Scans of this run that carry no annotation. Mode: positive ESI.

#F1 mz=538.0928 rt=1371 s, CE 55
               m/z  RelativeIntensity
=====================================
            54.843                917
            71.953               1000
            74.431                959

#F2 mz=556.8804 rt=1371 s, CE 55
               m/z  RelativeIntensity
=====================================
            74.484                747
           133.578                911
           155.753                856
           375.205               1000
           427.701                861

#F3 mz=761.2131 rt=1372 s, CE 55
               m/z  RelativeIntensity
=====================================
            53.410                815
            57.940                766
            64.371                775
            94.405                803
            94.851                855
           340.818                898
           366.402               1000

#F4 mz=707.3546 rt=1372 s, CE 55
               m/z  RelativeIntensity
=====================================
            68.916                821
            83.068                954
           185.023               1000
           217.183                924
           505.862                968

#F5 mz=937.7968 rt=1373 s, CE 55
               m/z  RelativeIntensity
=====================================
            79.870                833
           222.768                938
           276.070                892
           406.261                875
           411.276                837
           598.949                934
           674.396               1000

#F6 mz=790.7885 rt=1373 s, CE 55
               m/z  RelativeIntensity
=====================================
            59.707                886
            62.441                716
            71.199                831
            83.117                757
           116.614                744
           121.289                763
           157.965                827
           164.737                906
           227.533                802
           407.635               1000
           643.395                896

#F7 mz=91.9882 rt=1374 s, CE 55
               m/z  RelativeIntensity
=====================================
            61.424                933
            63.546                964
            72.533                975
            73.290               1000
            75.703                852

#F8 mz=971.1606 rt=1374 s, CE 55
               m/z  RelativeIntensity
=====================================
            69.177                760
            71.665                724
            82.768                865
            84.224                931
           112.189                786
           119.069                833
           155.688                886
           179.803                918
           300.510                981
           473.133               1000

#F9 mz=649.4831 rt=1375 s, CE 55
               m/z  RelativeIntensity
=====================================
            57.318                931
            83.586                957
           103.479                960
           306.573               1000
           316.495                990

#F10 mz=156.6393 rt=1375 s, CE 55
               m/z  RelativeIntensity
=====================================
            51.986                626
            58.830               1000
            61.468                833
            72.643                794
            75.399                875
            82.648                971
           151.824                841

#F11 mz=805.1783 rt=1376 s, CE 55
               m/z  RelativeIntensity
=====================================
            64.971                639
            90.862                873
           142.933                778
           239.236                773
           391.272                728
           728.733                899
           779.027               1000

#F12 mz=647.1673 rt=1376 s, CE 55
               m/z  RelativeIntensity
=====================================
            57.040                680
            73.963                786
           102.036               1000
           231.272                868
           329.266                932
           349.106                895
           471.715                844

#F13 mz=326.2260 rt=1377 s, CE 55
               m/z  RelativeIntensity
=====================================
            63.078                674
            89.002                843
           295.865                881
           310.333               1000

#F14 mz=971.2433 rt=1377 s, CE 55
               m/z  RelativeIntensity
=====================================
            80.604                729
           107.961                789
           146.460                898
           232.002                925
           368.580               1000
           584.173                975

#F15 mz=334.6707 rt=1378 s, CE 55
               m/z  RelativeIntensity
=====================================
            89.844                963
            94.437               1000
           103.295                729
           183.412                789
           252.450                844
           331.619                913

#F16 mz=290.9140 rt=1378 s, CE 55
               m/z  RelativeIntensity
=====================================
           111.132                756
           119.263                734
           193.398                699
           252.264               1000

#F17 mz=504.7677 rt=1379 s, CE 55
               m/z  RelativeIntensity
=====================================
            50.721                745
            69.130                736
            74.561                849
            97.631               1000

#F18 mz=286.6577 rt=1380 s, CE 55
               m/z  RelativeIntensity
=====================================
            56.282                749
            93.079                804
           106.917                812
           110.253                942
           129.722               1000
           199.466                969

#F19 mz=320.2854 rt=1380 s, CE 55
               m/z  RelativeIntensity
=====================================
            52.649                696
            58.976                721
            61.569                724
           124.809               1000
           133.396                919
           148.398                819
           152.917                832
           202.744                835

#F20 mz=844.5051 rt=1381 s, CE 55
               m/z  RelativeIntensity
=====================================
            85.918                752
           123.933                646
           236.743                694
           243.959                749
           279.744                764
           379.899                757
           394.268                799
           446.075                702
           495.195               1000
           501.411                751
           580.108                839
           761.714                883

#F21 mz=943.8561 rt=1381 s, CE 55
               m/z  RelativeIntensity
=====================================
            70.942                771
           222.211                816
           844.106               1000

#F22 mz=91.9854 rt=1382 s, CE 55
               m/z  RelativeIntensity
=====================================
            51.745                821
            54.752               1000

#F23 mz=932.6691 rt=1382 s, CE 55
               m/z  RelativeIntensity
=====================================
            71.065                790
            86.105                852
           176.871                926
           181.826                816
           507.789               1000
           585.756                873
           663.399                861
           705.215                974

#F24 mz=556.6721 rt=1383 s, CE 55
               m/z  RelativeIntensity
=====================================
            53.016                779
           134.065                829
           137.126               1000
           181.138                978
           471.984                958

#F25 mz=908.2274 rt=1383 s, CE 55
               m/z  RelativeIntensity
=====================================
            63.747                825
            64.244                827
            64.369                803
            83.624                792
           105.520                967
           176.291                981
           209.203                875
           215.676                851
           263.613                921
           435.335               1000

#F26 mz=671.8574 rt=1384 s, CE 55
               m/z  RelativeIntensity
=====================================
            79.008                708
           102.892                820
           193.169                847
           465.737                850
           474.448               1000
           559.965                872

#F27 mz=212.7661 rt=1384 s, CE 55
               m/z  RelativeIntensity
=====================================
            55.764                927
            60.822                830
            70.027               1000
            71.402                956
           130.821                939

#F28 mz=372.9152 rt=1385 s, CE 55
               m/z  RelativeIntensity
=====================================
            66.599                746
            90.608                896
           113.532                910
           353.297               1000

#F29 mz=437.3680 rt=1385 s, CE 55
               m/z  RelativeIntensity
=====================================
            68.047                698
           155.084                805
           162.944               1000
           301.809                724
           352.652                826

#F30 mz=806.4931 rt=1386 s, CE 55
               m/z  RelativeIntensity
=====================================
            58.108                661
            64.373                693
            67.810                712
           100.521                931
           100.692                793
           159.722                923
           167.415               1000
           187.494                796
           296.678                900

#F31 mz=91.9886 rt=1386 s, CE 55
               m/z  RelativeIntensity
=====================================
            55.792                824
            56.362               1000
            56.961                794
            63.445                824
            75.576                790
            77.380                798
            81.544                792

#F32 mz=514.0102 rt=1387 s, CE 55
               m/z  RelativeIntensity
=====================================
            52.192                703
            56.654                781
            79.157                858
            86.739                782
           109.570                855
           188.918               1000
           227.056                762
           313.982                810
           414.643                867

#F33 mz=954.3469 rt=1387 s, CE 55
               m/z  RelativeIntensity
=====================================
            83.097                737
            89.056                696
           140.847                863
           217.971                788
           257.161                809
           503.111                937
           584.199               1000

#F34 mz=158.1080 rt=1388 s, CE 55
               m/z  RelativeIntensity
=====================================
            53.482                757
            57.359                795
            66.525                881
            75.044               1000
           136.158                987

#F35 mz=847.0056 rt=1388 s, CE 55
               m/z  RelativeIntensity
=====================================
            81.946                796
            90.080                729
           243.750                780
           411.192                841
           435.440                720
           456.888                852
           744.471                783
           792.035               1000

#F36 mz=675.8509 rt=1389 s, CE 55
               m/z  RelativeIntensity
=====================================
            52.990                705
           132.078                939
           183.026                879
           315.009               1000

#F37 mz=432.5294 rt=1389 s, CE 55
               m/z  RelativeIntensity
=====================================
            58.441                948
            59.102                834
            66.769                891
           178.782                941
           389.158               1000

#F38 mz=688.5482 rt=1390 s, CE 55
               m/z  RelativeIntensity
=====================================
            72.301                775
            79.738                792
           184.248                982
           295.832                854
           575.496                927
           627.861               1000

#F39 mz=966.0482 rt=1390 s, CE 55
               m/z  RelativeIntensity
=====================================
            78.083                666
            89.944                644
            92.100                689
           120.145                821
           224.743                771
           229.779                807
           369.786                800
           371.839               1000
           373.689                870
           636.910                805
           838.230                885

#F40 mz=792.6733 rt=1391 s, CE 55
               m/z  RelativeIntensity
=====================================
            62.991                758
            68.020                712
            82.987                909
           190.957                946
           246.733                905
           272.848                838
           377.117               1000

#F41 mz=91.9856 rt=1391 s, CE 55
               m/z  RelativeIntensity
=====================================
            51.984               1000
            60.640                937
            77.528                850

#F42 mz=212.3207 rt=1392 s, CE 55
               m/z  RelativeIntensity
=====================================
            66.940                633
            68.959                677
            71.930                796
            83.983                620
            84.998                835
            90.045                689
            99.114                800
           102.906                646
           122.125                798
           125.163                843
           127.944                759
           136.089                661
           138.845                691
           148.083                731
           154.008                659
           155.975                834
           156.895                731
           161.919                866
           162.025                864
           168.065                744
           190.128                739
           193.049                791
           196.044                905
           203.165               1000
           203.232                760
           209.812                891

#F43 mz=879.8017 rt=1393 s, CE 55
               m/z  RelativeIntensity
=====================================
           214.993                729
           355.852                802
           408.766                767
           422.002                826
           861.711               1000

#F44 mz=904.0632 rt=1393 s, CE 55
               m/z  RelativeIntensity
=====================================
           176.062                740
           225.041                722
           348.795                771
           416.712                896
           533.578               1000
           760.611                842
           789.406                808
           790.615                819

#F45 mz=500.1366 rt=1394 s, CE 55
               m/z  RelativeIntensity
=====================================
            59.067                933
           101.994               1000
           303.062                949
           332.154                975
           339.146                981

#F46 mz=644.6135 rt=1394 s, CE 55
               m/z  RelativeIntensity
=====================================
            95.033                958
           113.947                782
           128.977                878
           165.891                935
           435.021               1000

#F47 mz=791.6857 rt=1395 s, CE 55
               m/z  RelativeIntensity
=====================================
           183.177                708
           243.181                865
           280.265                766
           451.240                849
           498.530               1000
           499.323                871

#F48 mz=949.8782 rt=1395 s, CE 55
               m/z  RelativeIntensity
=====================================
            91.986                817
           150.925                690
           205.185                764
           413.724                797
           470.479                825
           555.247               1000
           612.806                878

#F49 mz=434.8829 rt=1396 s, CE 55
               m/z  RelativeIntensity
=====================================
            67.403                716
            69.308                765
            77.859                777
            87.244                818
            90.315               1000
           162.685                829
           175.505                960
           202.906                973
           317.140                827

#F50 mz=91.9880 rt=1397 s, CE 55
               m/z  RelativeIntensity
=====================================
            56.706                880
            59.053                925
            69.052                923
            76.352                951
            82.684               1000

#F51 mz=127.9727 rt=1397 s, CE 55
               m/z  RelativeIntensity
=====================================
            53.250               1000
            55.586                743
            69.115                946

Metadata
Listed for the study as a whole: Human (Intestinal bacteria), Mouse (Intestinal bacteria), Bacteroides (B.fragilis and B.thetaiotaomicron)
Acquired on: Thermo Q-Exactive HF
Preparation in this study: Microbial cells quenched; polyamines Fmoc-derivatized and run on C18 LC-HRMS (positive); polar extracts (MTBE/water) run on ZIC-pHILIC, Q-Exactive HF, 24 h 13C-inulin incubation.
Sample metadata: time: 24 h; material: culture medium supernatant; method: Fmoc-derivatization-LC-HRMS; treatment: 13C-labelled inulin tracer
Title: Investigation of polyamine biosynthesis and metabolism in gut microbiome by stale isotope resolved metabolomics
